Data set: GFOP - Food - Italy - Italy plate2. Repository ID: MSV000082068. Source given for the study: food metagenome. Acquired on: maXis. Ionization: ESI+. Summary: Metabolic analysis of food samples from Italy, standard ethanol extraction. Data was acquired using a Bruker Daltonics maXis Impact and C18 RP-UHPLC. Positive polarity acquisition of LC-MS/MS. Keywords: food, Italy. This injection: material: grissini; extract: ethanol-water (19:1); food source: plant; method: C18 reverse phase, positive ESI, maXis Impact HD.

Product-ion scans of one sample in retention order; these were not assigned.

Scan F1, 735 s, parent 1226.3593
peak_mz=307.257 | h=3; peak_mz=309.280 | h=10; peak_mz=1142.827 | h=4; peak_mz=1143.309 | h=3; peak_mz=1143.808 | h=4; peak_mz=1222.349 | h=3; peak_mz=1222.856 | h=11; peak_mz=1223.357 | h=8; peak_mz=1223.872 | h=7; peak_mz=1224.352 | h=5; peak_mz=1226.356 | h=100

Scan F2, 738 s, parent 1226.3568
peak_mz=307.265 | h=3; peak_mz=309.278 | h=8; peak_mz=1130.798 | h=2; peak_mz=1142.809 | h=5; peak_mz=1143.308 | h=4; peak_mz=1143.817 | h=3; peak_mz=1144.340 | h=2; peak_mz=1222.374 | h=6; peak_mz=1222.851 | h=5; peak_mz=1223.374 | h=10; peak_mz=1223.860 | h=9; peak_mz=1224.353 | h=3; peak_mz=1226.358 | h=100

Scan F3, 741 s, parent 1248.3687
peak_mz=307.262 | h=3; peak_mz=309.276 | h=8; peak_mz=958.667 | h=4; peak_mz=1165.331 | h=4; peak_mz=1244.879 | h=5; peak_mz=1245.330 | h=3; peak_mz=1245.389 | h=4; peak_mz=1245.883 | h=4; peak_mz=1246.389 | h=4; peak_mz=1248.370 | h=100

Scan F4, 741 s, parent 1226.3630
peak_mz=307.266 | h=2; peak_mz=309.276 | h=8; peak_mz=310.285 | h=3; peak_mz=1142.802 | h=4; peak_mz=1143.310 | h=4; peak_mz=1143.800 | h=4; peak_mz=1222.353 | h=2; peak_mz=1222.859 | h=8; peak_mz=1223.361 | h=11; peak_mz=1223.867 | h=9; peak_mz=1224.392 | h=3; peak_mz=1224.842 | h=4; peak_mz=1226.359 | h=100

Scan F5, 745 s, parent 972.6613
peak_mz=309.277 | h=11; peak_mz=970.345 | h=3; peak_mz=970.671 | h=5; peak_mz=972.660 | h=100

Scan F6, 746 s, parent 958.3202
peak_mz=309.279 | h=7; peak_mz=956.653 | h=3; peak_mz=958.319 | h=100

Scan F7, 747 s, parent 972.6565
peak_mz=307.266 | h=4; peak_mz=309.280 | h=12; peak_mz=972.659 | h=100

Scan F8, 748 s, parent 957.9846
peak_mz=307.260 | h=4; peak_mz=309.278 | h=7; peak_mz=956.316 | h=3; peak_mz=957.983 | h=100

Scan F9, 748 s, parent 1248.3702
peak_mz=307.257 | h=6; peak_mz=309.280 | h=9; peak_mz=957.985 | h=2; peak_mz=958.314 | h=3; peak_mz=1165.322 | h=4; peak_mz=1165.817 | h=3; peak_mz=1244.875 | h=3; peak_mz=1245.365 | h=5; peak_mz=1245.882 | h=10; peak_mz=1246.375 | h=4; peak_mz=1246.856 | h=3; peak_mz=1248.368 | h=100

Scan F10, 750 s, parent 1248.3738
peak_mz=307.261 | h=6; peak_mz=309.276 | h=6; peak_mz=310.275 | h=2; peak_mz=1165.312 | h=3; peak_mz=1165.850 | h=2; peak_mz=1244.869 | h=3; peak_mz=1245.353 | h=6; peak_mz=1245.886 | h=6; peak_mz=1246.401 | h=5; peak_mz=1246.846 | h=2; peak_mz=1248.371 | h=100

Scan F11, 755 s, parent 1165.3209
peak_mz=227.200 | h=4; peak_mz=309.276 | h=9; peak_mz=1110.740 | h=3; peak_mz=1161.769 | h=2; peak_mz=1162.782 | h=3; peak_mz=1165.321 | h=100

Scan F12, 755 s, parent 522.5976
peak_mz=173.989 | h=5; peak_mz=522.597 | h=100

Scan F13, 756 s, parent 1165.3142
peak_mz=227.198 | h=2; peak_mz=309.280 | h=12; peak_mz=310.282 | h=3; peak_mz=1116.422 | h=2; peak_mz=1161.785 | h=4; peak_mz=1162.833 | h=2; peak_mz=1165.322 | h=100

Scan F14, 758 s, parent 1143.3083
peak_mz=183.173 | h=1; peak_mz=227.201 | h=3; peak_mz=265.252 | h=1; peak_mz=283.268 | h=2; peak_mz=309.277 | h=11; peak_mz=1139.072 | h=2; peak_mz=1139.282 | h=1; peak_mz=1139.428 | h=4; peak_mz=1139.759 | h=7; peak_mz=1140.090 | h=6; peak_mz=1140.314 | h=2; peak_mz=1140.433 | h=7; peak_mz=1140.771 | h=5; peak_mz=1141.095 | h=5; peak_mz=1141.327 | h=2; peak_mz=1141.424 | h=6; peak_mz=1141.778 | h=4; peak_mz=1143.306 | h=100

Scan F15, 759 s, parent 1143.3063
peak_mz=227.201 | h=2; peak_mz=309.280 | h=8; peak_mz=310.281 | h=2; peak_mz=1095.391 | h=1; peak_mz=1139.076 | h=2; peak_mz=1139.419 | h=3; peak_mz=1139.750 | h=7; peak_mz=1140.092 | h=6; peak_mz=1140.298 | h=1; peak_mz=1140.429 | h=6; peak_mz=1140.760 | h=5; peak_mz=1141.099 | h=5; peak_mz=1141.325 | h=1; peak_mz=1141.435 | h=3; peak_mz=1141.785 | h=2; peak_mz=1143.309 | h=100

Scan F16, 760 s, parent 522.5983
peak_mz=237.981 | h=5; peak_mz=522.599 | h=100

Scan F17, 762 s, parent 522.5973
peak_mz=298.347 | h=5; peak_mz=522.599 | h=100

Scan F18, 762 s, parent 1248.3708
peak_mz=307.263 | h=6; peak_mz=309.278 | h=9; peak_mz=310.285 | h=2; peak_mz=957.991 | h=3; peak_mz=1165.319 | h=2; peak_mz=1165.808 | h=2; peak_mz=1244.873 | h=3; peak_mz=1245.375 | h=4; peak_mz=1245.804 | h=2; peak_mz=1245.877 | h=6; peak_mz=1246.389 | h=3; peak_mz=1248.372 | h=100

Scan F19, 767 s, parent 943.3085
peak_mz=307.257 | h=5; peak_mz=309.279 | h=8; peak_mz=940.311 | h=5; peak_mz=940.649 | h=11; peak_mz=940.973 | h=9; peak_mz=941.320 | h=10; peak_mz=941.648 | h=6; peak_mz=943.309 | h=100

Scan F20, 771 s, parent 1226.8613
peak_mz=307.266 | h=4; peak_mz=308.271 | h=2; peak_mz=309.278 | h=8; peak_mz=310.281 | h=2; peak_mz=1142.801 | h=2; peak_mz=1143.314 | h=3; peak_mz=1143.803 | h=3; peak_mz=1144.315 | h=2; peak_mz=1222.849 | h=4; peak_mz=1223.360 | h=8; peak_mz=1223.854 | h=6; peak_mz=1224.360 | h=5; peak_mz=1224.880 | h=4; peak_mz=1226.859 | h=100

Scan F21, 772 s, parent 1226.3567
peak_mz=307.267 | h=3; peak_mz=308.267 | h=2; peak_mz=309.275 | h=7; peak_mz=1142.817 | h=2; peak_mz=1143.298 | h=3; peak_mz=1143.812 | h=4; peak_mz=1222.351 | h=1; peak_mz=1222.867 | h=6; peak_mz=1223.355 | h=8; peak_mz=1223.868 | h=8; peak_mz=1224.372 | h=4; peak_mz=1224.801 | h=1; peak_mz=1226.360 | h=100
